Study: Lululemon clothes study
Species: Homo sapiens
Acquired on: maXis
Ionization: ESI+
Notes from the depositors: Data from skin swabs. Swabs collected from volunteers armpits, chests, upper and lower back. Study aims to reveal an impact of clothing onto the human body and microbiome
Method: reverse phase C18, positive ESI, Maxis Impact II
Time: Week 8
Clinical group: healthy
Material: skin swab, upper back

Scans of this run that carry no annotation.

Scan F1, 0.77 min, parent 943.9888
strong (>30%): 943.9903
medium (5-30%): 676.0472 251.0044 824.3154 869.8395 372.1792 756.8790 941.9929 754.3116 845.5544 929.0675 804.2556 940.8442 218.8893 171.9250 604.3083

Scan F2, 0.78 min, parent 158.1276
strong (>30%): 112.0870 158.1278
medium (5-30%): 142.0989 131.9736

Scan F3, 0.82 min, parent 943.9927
strong (>30%): 943.9913
medium (5-30%): 823.7442 717.8286 834.7319 546.7335 774.8735 554.2702 826.5473 198.0859 677.9492 826.8565 795.1777 601.1356
weak (<5%): 748.6345

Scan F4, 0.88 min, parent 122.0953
strong (>30%): 122.0984 105.0688
medium (5-30%): 97.0281 106.0742 103.0552

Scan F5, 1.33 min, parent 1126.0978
strong (>30%): 205.0971 188.0712
medium (5-30%): 206.0998 922.0113 209.0699 923.0050 189.0704 206.1660 922.1187 146.0574 337.0619 790.9379 404.0897 923.2136 170.0632 790.0197 827.0455 677.9337 1036.6250 782.8656 190.0794 924.0273

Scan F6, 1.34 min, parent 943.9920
strong (>30%): 943.9980
medium (5-30%): 245.9350 237.1178 621.8528 814.8977 498.9022 790.1208 921.9739 249.0617 472.0637 688.9241 827.1890 922.0405
weak (<5%): 350.9085 689.2482

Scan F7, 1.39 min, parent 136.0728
strong (>30%): 136.0739
medium (5-30%): 117.0841

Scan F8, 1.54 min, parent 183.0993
strong (>30%): 183.0991
medium (5-30%): 159.9696 177.9789 139.0788 126.0320 84.9626 161.0013 170.0578 141.9599 159.0213 153.9666 165.0876

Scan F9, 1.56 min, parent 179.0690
strong (>30%): 124.0472 162.0136 179.0724 163.1156 129.0366 163.0012 153.0340
medium (5-30%): 141.9588 169.1500

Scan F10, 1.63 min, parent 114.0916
strong (>30%): 114.0913
medium (5-30%): 88.0259

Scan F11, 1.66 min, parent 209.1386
strong (>30%): 158.1182 86.0962 209.1404 102.0616 138.1013
medium (5-30%): 195.1316 175.1413 101.0595 129.1033 149.0613 191.0334 176.1522 185.1304 177.0520 178.0843

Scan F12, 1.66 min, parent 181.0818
strong (>30%): 141.9589 163.9392 159.9712 95.9721 116.9700 121.0608 124.0502 131.9744 142.0610 177.9780

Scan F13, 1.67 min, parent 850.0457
strong (>30%): 808.0034 675.9771 248.9296
medium (5-30%): 759.7696 245.9255 236.9613 678.4056 678.5093 184.9662 297.9232 441.9933 798.2807 327.6553 410.1895 563.9423 362.9286 338.0096 227.9259 667.7933 299.9271 809.0071 809.9080

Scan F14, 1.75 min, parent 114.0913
strong (>30%): 114.0901
medium (5-30%): 97.0304

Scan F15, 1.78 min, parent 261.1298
strong (>30%): 261.1289
medium (5-30%): 186.0456 253.0371 220.0782 172.0607 109.0637 166.0665 175.0015 225.0755 199.0651 167.0998

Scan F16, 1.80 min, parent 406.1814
strong (>30%): 183.1141 301.1299
medium (5-30%): 326.1439 406.1776 298.1362 258.1057 150.0604 342.7306 196.1343 384.8993 193.0839 159.1155 181.0705 380.6524 102.0549 399.1090 219.1313 264.1459 199.0708 387.0198 388.6990 144.0881

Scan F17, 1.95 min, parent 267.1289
strong (>30%): 267.1284 248.0660
medium (5-30%): 135.1172 251.0421 245.9689 173.0993 232.9257 257.1209 191.0689 250.1090 249.1524 229.1329

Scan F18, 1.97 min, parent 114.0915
strong (>30%): 114.0908
medium (5-30%): 113.9592 114.0592 113.0554

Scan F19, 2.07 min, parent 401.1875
strong (>30%): 212.0899 213.1118 190.1178
medium (5-30%): 264.1070 178.9756 144.0952 279.0646 384.1260 220.0872 264.0714 273.0163 326.2400 325.1833 230.0988 258.1216 311.1739 217.0370 226.9588 141.0705 292.0980 284.1879 223.0961

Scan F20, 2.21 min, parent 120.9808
strong (>30%): 84.9604 120.9797
medium (5-30%): 102.9642 105.0684

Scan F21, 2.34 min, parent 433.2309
strong (>30%): 302.1342 284.1282 433.2320 231.1762 175.0765
medium (5-30%): 184.0709 364.2997 376.1473 404.1419 197.0934 227.1270 431.4230 134.0431 415.2307 287.0995 271.1376 88.0372 203.0674 211.1108 232.1729 257.1054 285.1424

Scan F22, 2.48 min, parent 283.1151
strong (>30%): 283.1148
medium (5-30%): 150.0750 268.0833 281.1344 95.0651 183.0994 195.1704 237.0655 205.0750 227.8808 247.1418 181.1241 265.1405 271.0489 125.1327 237.8726 199.0090

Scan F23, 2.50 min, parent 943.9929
strong (>30%): 943.9912 940.7103
medium (5-30%): 932.5981 524.2001 241.1395 403.1814 500.8388 326.1682 227.0999 284.0940 404.2138 928.4975 320.0540 595.5724 292.1594 591.8312 759.7969 269.1343 440.9346 935.5012 937.2441 670.3018

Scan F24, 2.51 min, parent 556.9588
strong (>30%): 414.2449 181.1161 110.0539 145.0555 512.9489 395.2078 209.1379 411.7074 486.7532 531.7504 548.5090 237.0379 392.0587 295.0907 522.3005 183.1511 285.1960 221.0810 229.0789 316.8485 343.1732 362.6706

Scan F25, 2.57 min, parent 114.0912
strong (>30%): 114.0911
medium (5-30%): 113.9613 114.1378 113.7786

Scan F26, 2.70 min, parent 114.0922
strong (>30%): 114.0927
medium (5-30%): 113.0596 113.0977 114.1357

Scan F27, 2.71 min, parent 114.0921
strong (>30%): 114.0911
medium (5-30%): 99.1289

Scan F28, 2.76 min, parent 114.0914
strong (>30%): 114.0896
medium (5-30%): 97.0656

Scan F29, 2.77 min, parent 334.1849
strong (>30%): 334.1855 113.0602
medium (5-30%): 168.0690 263.1548 97.0695 167.0688 112.0727 295.0013 139.0552 149.0592 238.0658 153.0930 236.8935 225.1141 279.2406 189.9885 305.1501 175.0725 201.1411 234.1002 187.1418 214.1157

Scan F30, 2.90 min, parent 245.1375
strong (>30%): 245.1340 189.1168 185.1259
medium (5-30%): 227.1280 227.1778 202.0603 153.0932 136.8706 171.0982 107.0804 175.0437 217.0428 203.0381 167.0870 183.0266

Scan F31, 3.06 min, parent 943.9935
strong (>30%): 943.9835
medium (5-30%): 603.1971 799.8451 460.4957 571.5816 717.0280 298.1602 363.2091 525.1030 816.7967 185.0419 365.1892 376.1237 740.2500 797.4363 677.3370 207.0589 367.1899 383.1039 391.0772 562.1037 599.3738

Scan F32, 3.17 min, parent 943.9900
strong (>30%): 943.9850
medium (5-30%): 749.1949 770.1622 737.2725 861.5012 357.1354 569.3268 429.1378 771.4006 804.8369 816.1589 750.2746 924.1688 331.1283 540.3072 705.2328 529.2316 692.9747 488.1377 504.1595 377.8983 569.2080

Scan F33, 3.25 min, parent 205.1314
strong (>30%): 205.1312
medium (5-30%): 193.0812 202.0803 184.0762 169.0803 189.0841 178.1195 127.0537 189.1087 186.9324 196.1260

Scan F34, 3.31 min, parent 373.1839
strong (>30%): 373.1850
medium (5-30%): 252.1414 181.0516 299.0996 371.2345 267.1644 158.0033 330.1796 353.2015 342.0966 173.0784 313.0842 318.0688 371.1271 319.7937

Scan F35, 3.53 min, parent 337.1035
strong (>30%): 337.1052 335.1883 244.0773 259.0508 249.1059
medium (5-30%): 317.0511 308.1117 189.1144 321.1671 291.1395 211.0647 275.0541 319.1537 334.0637

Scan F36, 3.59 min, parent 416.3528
strong (>30%): 416.3502
medium (5-30%): 95.0884 258.1313 263.2146 307.1786 191.0664 408.1591 283.1448 390.1289 233.1357 184.1059 339.8647 203.0666 108.0574 359.1333 414.2327 169.0932 314.1037 336.2178 263.1403 283.1917 330.2269

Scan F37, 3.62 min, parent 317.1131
strong (>30%): 317.1137 158.9787
medium (5-30%): 107.0486 292.0232 98.9842 137.0968 170.9829 249.0647 156.1142 189.1241 194.0425 249.0317 133.0488 267.0897 300.1823 87.0496 281.0042 251.0455 277.1086 309.0487 108.0491 277.0754

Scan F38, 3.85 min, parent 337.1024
strong (>30%): 137.0479 306.1673 307.1368 225.0996 231.0636 287.1062 335.1871 139.1353 228.0944 167.0536 214.1220 308.1393 100.1248 319.6837 241.0747 335.2473 318.1935
medium (5-30%): 297.7308

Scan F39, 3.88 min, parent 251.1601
strong (>30%): 251.1615
medium (5-30%): 241.9349 243.0979 249.1338 177.0917 180.0804 229.1060 233.1448 216.9403 234.1554 217.1251 80.9508 249.1558 169.1217 223.0664 232.9259

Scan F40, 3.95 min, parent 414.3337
strong (>30%): 414.3367 123.0452
medium (5-30%): 389.0833 279.1512 326.0063 378.2589 95.0457 412.2410 169.0803 344.6912 191.0746 311.2056 388.8948 345.1572 371.1888 221.1551 157.0661 291.1085 390.8609 397.2096 412.2086 377.2023

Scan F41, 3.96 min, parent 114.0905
strong (>30%): 114.0915

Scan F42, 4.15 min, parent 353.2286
strong (>30%): 353.2306
medium (5-30%): 217.0900 225.1624 338.1158 235.1225 269.2161 221.0693 202.1143 239.1367 242.1426 261.2185 203.0582 351.1771 217.1311 82.9464 198.0915 333.2048

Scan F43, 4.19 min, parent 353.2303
strong (>30%): 353.2296
medium (5-30%): 291.1698 313.2256 158.1062 149.0936 249.1151 351.2251 232.0637 281.0812 336.1560 331.2086 318.2292 108.9432 333.2122 311.2901

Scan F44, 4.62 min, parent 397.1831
strong (>30%): 397.1824
medium (5-30%): 311.1461 239.0439 391.1320 314.1350
weak (<5%): 216.1400 285.0611 384.2934 298.8584 395.2784 333.2406 188.1347 286.1313 357.1127 395.2191 345.0605 376.9194 313.1122 393.1946 359.2233 210.8587 393.0169

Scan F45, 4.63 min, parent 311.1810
strong (>30%): 311.1841 229.1931 200.1313
medium (5-30%): 185.0093 277.2276 95.0514 149.0884 295.2202 209.1185 293.1605 183.9274 263.1528 221.0600 293.2134 215.0288

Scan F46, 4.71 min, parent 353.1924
strong (>30%): 353.1971
medium (5-30%): 173.1546 217.1516 245.1485 217.0723 291.1969 275.1165 331.2011 229.1935 334.2271 337.1643 304.9593 161.1304
weak (<5%): 112.9834 126.8293

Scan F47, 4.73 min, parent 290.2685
strong (>30%): 273.1858 245.1920 290.2691 171.0774 273.2302
medium (5-30%): 288.3084 246.1471 157.1259 148.0666 245.0454 254.9128 95.0806 272.2538 274.1840 277.0886 254.2646 271.2193 194.9061 269.0263 232.9349 274.2516 88.0819

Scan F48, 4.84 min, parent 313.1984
strong (>30%): 313.2019
medium (5-30%): 280.2682 201.1499 293.1473 298.2429 305.9094 305.1541 107.0846 243.0669 295.1043 277.0522 283.3224 263.2404 197.1228 149.0497 298.2739

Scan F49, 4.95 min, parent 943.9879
strong (>30%): 943.9937
medium (5-30%): 369.7741 506.6580 940.9968 508.1743 904.0472 504.2761 342.7710 443.0403 487.0825 732.6730 761.9828 687.7791 470.7357 931.0108 545.9650 897.4607 377.0551 519.2462 804.7300 254.1217 539.2155

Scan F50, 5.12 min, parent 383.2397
strong (>30%): 383.2421
medium (5-30%): 381.2638 247.9816 99.0853 371.8722 173.1231 357.9267 323.1863 329.0158 102.9683 367.2742
weak (<5%): 260.1221 381.3250 347.2175 381.1733 130.1021

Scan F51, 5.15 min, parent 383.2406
strong (>30%): 383.2412 381.2613
medium (5-30%): 381.2043 110.0748 268.9613 239.0875 381.1423 278.1473 197.1537 136.9989 367.2361 378.7511 367.1865 235.0645 376.0275 222.1039 283.2120 323.2186

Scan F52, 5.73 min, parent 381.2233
strong (>30%): 381.2283
medium (5-30%): 320.2930 379.2181 238.1216 177.1210 344.2922 83.0826 87.0459 189.1088 321.1597 279.0382 151.0966 341.1437 341.1842 268.1096 310.1843 133.0903 293.0146 272.1091 379.2474 268.8699 373.9451

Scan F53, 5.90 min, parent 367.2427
strong (>30%): 271.1407 279.1146 279.1811 346.2050 286.0576 216.0495 321.2415 365.1201 365.2655 197.1564 287.1567 351.2447 365.2316 140.0741 297.1674 365.1353 261.1090 296.1590 333.1720 303.1570 149.1543 324.2432

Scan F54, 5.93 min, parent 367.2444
strong (>30%): 367.2406 365.2362 365.1306 253.0624 314.3823 241.1362
medium (5-30%): 137.0943 349.1494 329.1707 311.1070 209.0322 217.1484 235.1405 365.1920 219.0188 336.8934 270.8455 287.1902 107.0865 325.1113 313.2040 281.1809

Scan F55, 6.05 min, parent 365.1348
strong (>30%): 107.0805 167.9997 111.1157 311.1910 121.1025 317.2104 330.2054 321.2132 323.1614 169.1270 179.0371

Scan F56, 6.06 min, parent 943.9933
strong (>30%): 943.9880 399.1757 321.1382
medium (5-30%): 417.2500 451.1382 495.2437 323.2509 367.1064 424.1531 639.4041 271.1541 594.8392 776.9319 901.3857 737.1981 225.1535 235.1257 315.1212 603.1836 519.2650 905.6418 941.7495

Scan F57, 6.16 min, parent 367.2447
strong (>30%): 367.2467
medium (5-30%): 111.0840 365.1371 175.1385 331.2732 278.1668 333.2334 101.0634 97.0971 191.0276 349.2758 211.1538 365.6801

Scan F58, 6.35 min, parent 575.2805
strong (>30%): 575.2779
medium (5-30%): 486.1992 429.1295 556.5176 496.3336 399.2279 573.3517 290.0693 495.3358 558.8126 200.0665 499.3240 527.3000 420.2322 477.6872 449.2064 456.3551 181.0784 455.3432 279.0244 471.3492 510.1962

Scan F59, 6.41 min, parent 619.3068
strong (>30%): 619.3088
medium (5-30%): 279.2372 420.2157 611.2202 203.1599 312.2318 549.0772 430.8100 499.2703 221.0629 510.0969 213.0941 313.2143 411.3108 499.3583 271.2058 427.2008 265.1076 365.9656 389.1612 287.1461 374.2023

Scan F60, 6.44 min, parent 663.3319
strong (>30%): 663.3308 544.3839 616.4506
medium (5-30%): 561.4143 425.2194 659.4714 629.4133 213.2222 337.0908 415.2868 564.4667 493.1223 639.3598 655.8505 543.2971 574.2556 225.1113 427.2752 643.4906 283.1814 633.8628 447.3217
